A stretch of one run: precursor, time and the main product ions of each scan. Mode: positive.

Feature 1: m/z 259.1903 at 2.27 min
54.9360 51
57.0600 58
94.9830 62
99.0540 60
101.0300 74
109.0620 36
111.0700 44
123.0840 48
129.0920 86
133.1110 49
135.0470 33
149.0770 32
156.9051 51
159.0280 76
161.1430 32
167.0070 49
185.0690 36
189.1301 47
201.0641 38
213.0680 100
215.0060 86
241.0260 49

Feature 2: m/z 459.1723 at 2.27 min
72.8960 31
91.0610 18
119.1041 12
149.0210 88
149.9851 22
166.9860 100
168.0521 55
221.0830 48
222.0740 53
225.0460 93
225.7770 41
226.1010 25
226.9751 28
239.0811 81
239.9110 47
240.2300 42
281.9481 25
295.9590 50
298.9240 67
299.3081 25
300.1511 96
369.8811 24

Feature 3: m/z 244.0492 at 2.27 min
54.9030 80
58.0170 4
73.1050 24
83.0070 100
85.0330 4
94.9770 6
114.0940 8
158.0260 4
159.8721 20
170.0520 5
215.9410 5
225.9320 5

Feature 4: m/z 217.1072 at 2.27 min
77.0971 20
94.9751 100
104.9911 15
140.9751 33

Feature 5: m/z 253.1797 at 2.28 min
56.9490 34
88.9700 33
93.0990 86
94.9670 86
99.0111 37
106.0490 36
111.0560 38
120.0231 37
123.0021 39
123.8930 54
126.0420 42
130.9380 37
138.1710 35
140.9630 57
141.8780 53
159.0990 44
161.0770 43
172.1700 76
176.1690 37
180.0251 41
198.0331 100
236.1800 92

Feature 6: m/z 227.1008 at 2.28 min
54.9571 100
57.0200 5
72.9810 18
83.1121 52
109.0630 4
121.1111 4
123.1270 6
209.1090 14

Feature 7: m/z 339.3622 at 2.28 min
54.8940 29
57.0071 100
69.0210 49
71.0420 21
81.0220 42
83.1180 47
85.0940 21
91.1070 34
97.1250 19
101.0390 17
111.9140 16
120.9790 17
124.9720 36
145.0410 20
162.9491 18
172.9210 21
237.0211 14
247.1991 22
249.8010 24
257.1210 19
293.3310 22
321.2791 17

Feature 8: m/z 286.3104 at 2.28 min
56.9560 75
71.0270 28
95.1120 33
98.9330 57
109.1361 21
144.8590 26
149.0481 31
154.0181 23
162.9550 100
166.8840 30
172.9281 25
174.0321 23
190.9100 24
216.9280 40
219.0520 46
223.0390 23
225.9210 30
241.2120 28
245.0310 23
250.1410 27
262.8571 26
269.3330 25

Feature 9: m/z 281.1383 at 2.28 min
57.0630 68
58.9550 16
64.8870 11
69.0130 12
72.9090 58
80.9071 20
85.0810 13
90.9321 68
94.9960 31
107.0710 11
109.0130 12
110.9710 11
123.0990 39
137.0880 15
149.0691 22
150.0170 22
151.0370 34
164.9990 19
225.1330 17
263.1570 13
264.9020 37
267.0140 100

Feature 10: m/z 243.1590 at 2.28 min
54.9341 100
57.0370 57
69.0241 21
81.0960 40
87.0651 18
99.1060 33
102.0991 42
109.0980 33
112.9471 59
123.1130 43
124.9590 23
159.0351 33
161.2020 21
169.0770 19
183.0631 20
189.1761 18
196.9630 23
198.1341 24
201.0940 26
202.1070 43
224.9790 35
226.1531 22

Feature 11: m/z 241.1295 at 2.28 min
55.0230 16
56.9930 35
68.9370 27
71.0350 13
81.1020 12
83.0711 20
85.9840 23
95.1010 15
97.0770 25
104.9810 18
109.0770 18
110.9931 10
114.0391 9
123.1520 10
157.0911 15
158.8000 16
162.9911 9
174.9081 10
197.0170 100
213.0201 32
214.9910 12
223.0080 24

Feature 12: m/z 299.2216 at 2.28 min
54.9000 26
56.9940 100
69.0600 23
71.0240 31
73.0380 18
83.0500 43
88.0040 19
93.0491 22
95.0760 31
99.1191 27
111.0850 34
121.0361 22
123.0891 24
162.9750 21
211.0470 22
224.9960 27
229.1400 34
263.1601 26
280.8600 65
281.1640 66
282.1730 22
283.0430 79

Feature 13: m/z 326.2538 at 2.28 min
56.9720 30
58.8900 100
70.9920 31
83.0050 7
85.0891 13
88.0320 25
88.9640 12
95.0460 14
97.0031 11
117.0920 26
120.9980 41
142.0531 8
145.0231 6
164.9860 14
168.8900 6
183.1461 42
196.2520 8
207.2040 14
238.2391 9
241.9810 6
245.9610 8
281.3201 8

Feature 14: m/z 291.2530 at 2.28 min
56.9410 63
69.0570 15
70.9750 10
81.0691 14
88.9570 12
97.1260 17
100.8921 32
104.9830 26
121.0031 100
135.0520 17
136.8811 16
143.1011 10
145.1251 13
157.0251 14
175.0810 11
177.0051 14
191.0101 17
197.1410 21
231.2140 13
262.8360 11
263.1690 10
273.0760 31

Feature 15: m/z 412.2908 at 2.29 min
58.9771 79
84.9970 15
97.0251 15
100.1100 100
117.1521 17
148.8610 22
209.2171 25
210.1471 35
231.0470 21
282.0080 22
314.6951 15
326.0190 19
327.2890 19
328.0511 48
331.1750 23
331.9050 31
340.3470 25
348.4120 15
357.1391 38
383.9951 23
394.2210 32
394.9691 28

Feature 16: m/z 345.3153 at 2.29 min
57.0350 13
70.9651 7
81.0511 8
95.1190 13
97.1341 10
105.1001 7
109.0830 10
111.0961 11
128.9291 9
149.0300 9
158.8350 9
162.9910 8
189.0830 7
204.0870 27
217.1210 11
222.0890 100
227.2241 8
245.3060 7
309.0491 8
327.2460 11
327.8340 10
328.1550 16

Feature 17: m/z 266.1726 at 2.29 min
56.9670 100
68.9450 27
71.0061 29
81.0270 37
82.9890 29
85.0370 46
92.9741 29
94.9970 49
97.0151 35
98.9350 72
109.0900 68
121.0790 33
123.1001 63
147.1461 28
149.0770 39
165.0380 25
175.0240 33
189.1800 27
213.0360 31
226.0621 28
230.9870 25
249.1481 89

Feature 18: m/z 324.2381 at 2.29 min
57.0110 51
58.9440 100
71.0650 17
86.9591 58
96.9840 46
99.1270 18
101.0840 87
115.0600 98
122.1610 17
124.0881 30
148.8690 19
162.0291 17
163.9691 26
175.0401 21
182.9301 20
192.2030 18
201.1531 18
212.1930 24
231.9070 18
261.1680 16
271.3101 33
289.1220 19

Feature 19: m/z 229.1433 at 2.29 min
54.9310 17
57.0220 6
69.0550 23
70.9900 5
81.0370 5
83.0461 10
88.0830 12
93.0130 5
95.1100 10
97.1040 7
100.0910 100
100.9891 8
105.0561 7
108.0660 98
109.0840 11
111.0660 6
114.0780 16
115.0760 13
123.0851 5
144.9841 5
150.9710 12
211.0940 6

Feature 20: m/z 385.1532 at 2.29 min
73.0430 23
75.0091 12
91.0050 37
148.9290 34
150.9870 10
167.0580 27
221.0981 33
223.1200 55
224.9841 98
226.1220 38
226.8220 100
227.1640 67
228.9730 26
239.0150 27
239.9910 11
241.0510 53
283.0981 11
297.0440 14
299.0890 18
300.2061 10
300.9900 46
314.9070 10

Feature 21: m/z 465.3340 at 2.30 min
72.9700 27
91.0881 10
148.9970 10
165.0660 9
215.2620 11
240.0330 10
241.0730 11
335.0470 15
343.7411 18
346.0930 9
359.0300 9
359.7031 30
360.1031 19
360.9070 14
361.2410 31
362.1190 100
363.1050 13
413.8770 9
420.2520 10
431.8101 23
432.1860 18
447.1840 16

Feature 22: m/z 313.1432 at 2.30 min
55.9701 10
56.9120 43
68.9830 11
71.0740 28
81.0670 50
82.1000 19
83.0150 11
90.9750 92
92.0130 45
105.0310 12
108.9910 10
111.1410 10
121.1270 58
139.1090 100
149.0150 83
149.9430 33
150.9780 31
185.0091 36
203.1521 97
225.0701 34
226.1720 64
227.0900 20

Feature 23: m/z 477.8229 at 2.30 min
223.0911 100
224.2261 75
226.1551 97
227.0941 84
229.1310 59
239.2220 60
239.9901 61
240.8671 43
242.1991 79
295.0500 59
299.9531 52
300.8100 52
301.1210 64
338.8241 81
342.9711 47
355.8820 67
356.7430 45
371.7421 94
372.1310 55
400.9841 55
407.0400 46
450.8670 68

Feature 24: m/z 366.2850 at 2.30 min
56.9090 98
57.9130 7
58.9600 69
80.9581 17
87.9530 13
99.1201 11
101.0580 100
114.9570 18
116.9870 9
142.0590 17
157.0110 23
175.1460 7
184.0161 9
207.0080 8
208.2580 7
225.1311 12
286.9330 7
295.0270 9
302.3060 8
331.2551 16
348.0080 17
348.4150 12

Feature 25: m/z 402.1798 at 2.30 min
56.9320 62
71.0910 97
90.9991 39
99.0920 27
148.9731 85
149.9790 30
202.0510 40
222.8920 48
224.0500 63
225.0410 36
226.0950 100
227.1091 85
227.9630 64
239.0500 46
240.8431 39
241.7570 25
296.1310 36
297.9420 44
299.7640 34
301.9691 59
316.1670 27
336.9920 25

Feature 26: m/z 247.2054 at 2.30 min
58.9131 16
69.0840 17
81.0501 18
93.0551 18
100.0610 39
105.0020 13
107.0720 13
109.0910 23
115.0800 24
119.0531 14
123.0540 16
134.9630 12
144.9431 18
149.0170 26
163.0240 19
173.1211 20
176.0350 14
187.1741 25
189.0211 17
201.1191 16
224.1450 100
229.0231 39

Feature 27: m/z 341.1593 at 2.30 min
57.0070 19
72.9931 75
74.0110 27
82.0710 6
85.0540 9
90.9640 68
92.0130 24
99.1250 100
100.0090 45
103.1401 9
114.0871 10
141.0551 8
142.9480 7
181.0421 8
183.0770 9
213.2190 9
239.9650 7
279.1601 7
289.2200 11
300.0360 7
323.9140 6
325.9370 28

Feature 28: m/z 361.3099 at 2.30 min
56.8910 50
70.9591 36
88.0600 38
94.9660 30
121.0500 26
128.9750 93
134.9840 33
147.0020 29
154.8371 23
160.9931 23
163.0301 70
164.0160 66
185.0310 96
199.1240 34
205.0770 29
215.2691 58
255.2110 27
300.1970 43
329.2121 33
343.1511 100
344.3320 27
349.8730 28

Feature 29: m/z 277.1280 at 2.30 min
57.0331 28
80.9230 6
98.9781 8
123.0121 7
130.9761 6
133.1451 8
156.9960 31
159.0790 26
161.0020 8
163.0250 7
164.9390 7
171.1301 8
173.1220 7
177.1940 11
179.0730 13
182.9811 12
217.0760 7
219.2731 7
221.2010 19
231.1340 7
235.1440 100
258.9980 6

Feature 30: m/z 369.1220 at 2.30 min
56.9580 22
70.9670 30
73.0171 63
74.0900 26
90.9581 79
92.0490 21
101.0810 55
102.0851 14
111.0431 88
112.0380 40
129.0320 100
129.9890 33
146.9590 47
147.9490 18
151.0081 14
167.9661 18
168.9710 17
284.9771 40
286.0320 93
299.9770 15
301.9670 18
355.9970 53

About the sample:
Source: Homo sapiens
Acquired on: Orbitrap Eclipse
Sample: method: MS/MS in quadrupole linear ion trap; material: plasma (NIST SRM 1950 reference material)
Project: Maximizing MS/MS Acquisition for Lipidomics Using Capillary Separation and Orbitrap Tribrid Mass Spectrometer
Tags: lipidomics, nanoLC, tribrid instrument
